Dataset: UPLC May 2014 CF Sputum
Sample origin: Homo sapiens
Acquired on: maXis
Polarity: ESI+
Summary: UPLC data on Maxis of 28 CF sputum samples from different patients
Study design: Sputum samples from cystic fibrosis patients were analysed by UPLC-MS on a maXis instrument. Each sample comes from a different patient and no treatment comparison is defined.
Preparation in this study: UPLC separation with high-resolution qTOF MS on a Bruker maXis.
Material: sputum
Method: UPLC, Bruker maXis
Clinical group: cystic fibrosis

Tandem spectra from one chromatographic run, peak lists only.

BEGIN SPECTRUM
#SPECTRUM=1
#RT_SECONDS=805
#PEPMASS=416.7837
# mass	RA
361.2529	100
370.2585	77
370.7525	48
313.1995	44
263.2541	41
372.1784	41
315.9432	39
316.9052	39
341.2521	39
372.2590	38
256.0083	36
186.9252	34
263.2263	34
361.7632	34
END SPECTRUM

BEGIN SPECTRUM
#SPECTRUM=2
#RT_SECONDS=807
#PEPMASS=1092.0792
# mass	RA
171.0615	100
825.0942	37
172.0609	29
943.9958	28
158.1948	26
172.0771	26
864.9688	26
189.0736	25
938.7231	23
173.0673	22
173.0498	21
537.4331	21
788.5486	20
158.8257	18
END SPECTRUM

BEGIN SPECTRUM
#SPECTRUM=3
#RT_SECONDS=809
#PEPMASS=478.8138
# mass	RA
387.2405	100
296.1911	85
386.7694	79
313.2064	59
433.2950	59
230.0240	53
331.2625	50
173.0406	49
392.2516	48
213.9548	46
385.2278	46
184.0765	45
304.6726	45
295.1887	42
END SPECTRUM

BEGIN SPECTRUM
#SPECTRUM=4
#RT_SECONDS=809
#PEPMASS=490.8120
# mass	RA
478.3396	100
319.1958	96
407.8286	65
337.2119	59
350.8436	52
398.8795	52
399.7855	47
358.9081	45
411.8339	44
347.2217	43
480.3814	43
368.9752	42
314.0627	41
344.9469	40
END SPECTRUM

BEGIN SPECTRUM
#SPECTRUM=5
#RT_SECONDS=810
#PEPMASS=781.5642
# mass	RA
184.0722	100
600.5110	65
123.1255	57
721.4772	55
527.8331	49
592.7427	48
439.3252	47
615.7631	46
636.2042	46
607.7810	46
718.2338	45
646.7193	44
123.0108	43
625.3475	42
END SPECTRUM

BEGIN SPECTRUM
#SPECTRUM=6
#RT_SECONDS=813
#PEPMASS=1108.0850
# mass	RA
187.0561	100
188.0618	48
790.2075	25
845.1130	22
218.0104	21
164.9810	21
279.1980	21
679.2065	19
186.0672	19
942.8883	18
944.0064	16
678.0048	14
945.0082	14
943.9510	13
END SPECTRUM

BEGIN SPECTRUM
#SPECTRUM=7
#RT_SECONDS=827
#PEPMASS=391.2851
# mass	RA
389.1814	100
149.0233	60
219.0862	60
236.9783	60
343.2422	59
142.0434	56
331.1751	54
281.9356	51
205.0417	49
207.9533	49
221.0419	47
215.9513	44
150.0323	42
305.9368	42
END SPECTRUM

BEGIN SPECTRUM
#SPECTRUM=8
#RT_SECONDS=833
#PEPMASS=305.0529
# mass	RA
209.0604	100
135.0227	29
161.0385	27
212.9974	25
117.0174	24
173.0361	23
209.0891	20
180.9815	16
225.9943	16
131.0280	16
189.0106	15
130.9483	14
131.0042	14
173.0559	13
END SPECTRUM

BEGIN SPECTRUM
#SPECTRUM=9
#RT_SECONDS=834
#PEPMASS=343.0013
# mass	RA
131.0029	100
212.9520	50
266.9263	50
158.9056	49
206.9393	48
247.0274	45
289.1321	45
163.0759	44
135.0413	43
193.9935	43
133.9736	42
250.9713	40
172.9984	39
175.9214	39
END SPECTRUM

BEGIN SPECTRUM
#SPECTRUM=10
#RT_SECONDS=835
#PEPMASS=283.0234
# mass	RA
131.0037	100
122.9754	55
116.9713	51
111.0797	49
171.0613	49
88.0196	48
112.0331	46
192.9647	44
212.0100	44
158.9834	43
164.9824	41
112.9909	38
169.9961	38
222.9199	38
END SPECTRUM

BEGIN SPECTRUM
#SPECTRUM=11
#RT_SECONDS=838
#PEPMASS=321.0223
# mass	RA
131.0009	100
228.9721	42
149.0165	35
136.9232	22
209.0657	17
177.0283	17
181.0035	17
225.9614	17
142.9715	17
264.9808	16
171.0651	15
230.0084	15
227.0327	14
154.9873	14
END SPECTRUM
